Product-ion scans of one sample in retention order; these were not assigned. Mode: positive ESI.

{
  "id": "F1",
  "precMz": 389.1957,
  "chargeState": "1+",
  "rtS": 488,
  "mass_to_charge": [145.1010, 171.1169, 269.1534, 283.1691, 311.1624, 325.1791, 343.1910, 353.1746, 371.1852, 389.1953],
  "abundance": [12, 10, 11, 14, 13, 12, 17, 13, 29, 100]
}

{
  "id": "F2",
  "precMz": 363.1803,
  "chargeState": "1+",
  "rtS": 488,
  "mass_to_charge": [225.1281, 239.1432, 257.1541, 271.1697, 285.1486, 299.1640, 317.1748, 327.1586, 345.1700, 363.1794],
  "abundance": [21, 18, 18, 24, 20, 33, 24, 20, 48, 100]
}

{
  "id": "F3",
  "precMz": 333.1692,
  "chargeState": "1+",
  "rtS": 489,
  "mass_to_charge": [159.1169, 185.1325, 227.1431, 255.1387, 269.1538, 287.1642, 301.1450, 315.1588, 315.1960, 333.1690],
  "abundance": [23, 25, 24, 27, 28, 37, 23, 43, 25, 100]
}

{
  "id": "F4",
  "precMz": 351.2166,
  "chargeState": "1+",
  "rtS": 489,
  "mass_to_charge": [95.0855, 133.1012, 273.1487, 287.1643, 287.2003, 315.1582, 315.1957, 319.1542, 333.1694, 333.2066],
  "abundance": [64, 52, 60, 81, 94, 61, 100, 53, 99, 55]
}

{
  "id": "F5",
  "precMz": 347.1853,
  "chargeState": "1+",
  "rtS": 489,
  "mass_to_charge": [171.1167, 241.1593, 269.1535, 283.1694, 287.1639, 301.1795, 311.1635, 329.1365, 329.1750, 347.1850],
  "abundance": [15, 16, 26, 31, 21, 29, 25, 15, 51, 100]
}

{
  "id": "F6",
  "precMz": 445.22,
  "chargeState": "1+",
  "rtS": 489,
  "mass_to_charge": [81.0700, 107.0856, 119.0858, 121.1013, 123.0804, 133.1011, 159.1171, 321.1860, 385.2057, 427.1678],
  "abundance": [100, 87, 50, 51, 54, 55, 50, 49, 51, 63]
}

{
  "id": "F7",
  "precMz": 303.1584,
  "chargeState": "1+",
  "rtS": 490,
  "mass_to_charge": [157.1010, 169.1018, 183.1170, 197.1322, 211.1483, 243.1371, 257.1536, 285.1481, 285.1843, 303.1577],
  "abundance": [20, 15, 15, 16, 16, 24, 31, 28, 20, 100]
}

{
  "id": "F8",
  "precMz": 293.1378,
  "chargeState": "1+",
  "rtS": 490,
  "mass_to_charge": [141.0547, 187.1119, 201.0912, 215.1071, 233.1174, 243.1015, 261.1117, 275.1281, 275.1639, 293.1382],
  "abundance": [46, 35, 31, 81, 75, 86, 100, 33, 33, 66]
}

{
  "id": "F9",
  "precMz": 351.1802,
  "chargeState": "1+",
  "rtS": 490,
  "mass_to_charge": [157.1016, 203.1065, 245.1165, 245.1537, 273.1487, 287.1642, 315.1579, 319.1526, 333.1693, 351.1793],
  "abundance": [24, 26, 25, 29, 31, 35, 27, 26, 100, 90]
}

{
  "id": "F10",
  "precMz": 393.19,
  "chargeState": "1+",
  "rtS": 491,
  "mass_to_charge": [149.0958, 175.1120, 231.1021, 255.1387, 269.1529, 315.1605, 329.1742, 343.1541, 361.1639, 375.1809],
  "abundance": [59, 63, 63, 64, 70, 84, 87, 75, 74, 100]
}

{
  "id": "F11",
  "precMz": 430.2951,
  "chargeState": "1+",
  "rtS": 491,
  "mass_to_charge": [93.0699, 95.0492, 96.0808, 107.0855, 109.0648, 109.1012, 112.0758, 119.0857, 121.0648, 430.2951],
  "abundance": [15, 15, 84, 12, 16, 9, 79, 9, 12, 100]
}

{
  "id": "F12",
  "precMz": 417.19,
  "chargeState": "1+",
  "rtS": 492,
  "mass_to_charge": [107.0855, 121.1012, 133.1011, 211.1119, 293.1529, 325.1805, 353.1746, 385.1638, 399.1798, 417.1896],
  "abundance": [11, 11, 9, 9, 9, 11, 11, 10, 10, 100]
}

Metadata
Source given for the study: environmental samples
Mass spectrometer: Q Exactive
Preparation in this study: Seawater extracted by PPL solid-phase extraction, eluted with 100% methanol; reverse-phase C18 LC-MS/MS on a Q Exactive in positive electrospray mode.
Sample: material: seawater dissolved organic matter; latitude and longitude as deposited: 34.85 N, 121.41 W; extract: PPL solid-phase extraction, methanol elution; method: C18 reverse phase, positive ESI, Q Exactive
Project: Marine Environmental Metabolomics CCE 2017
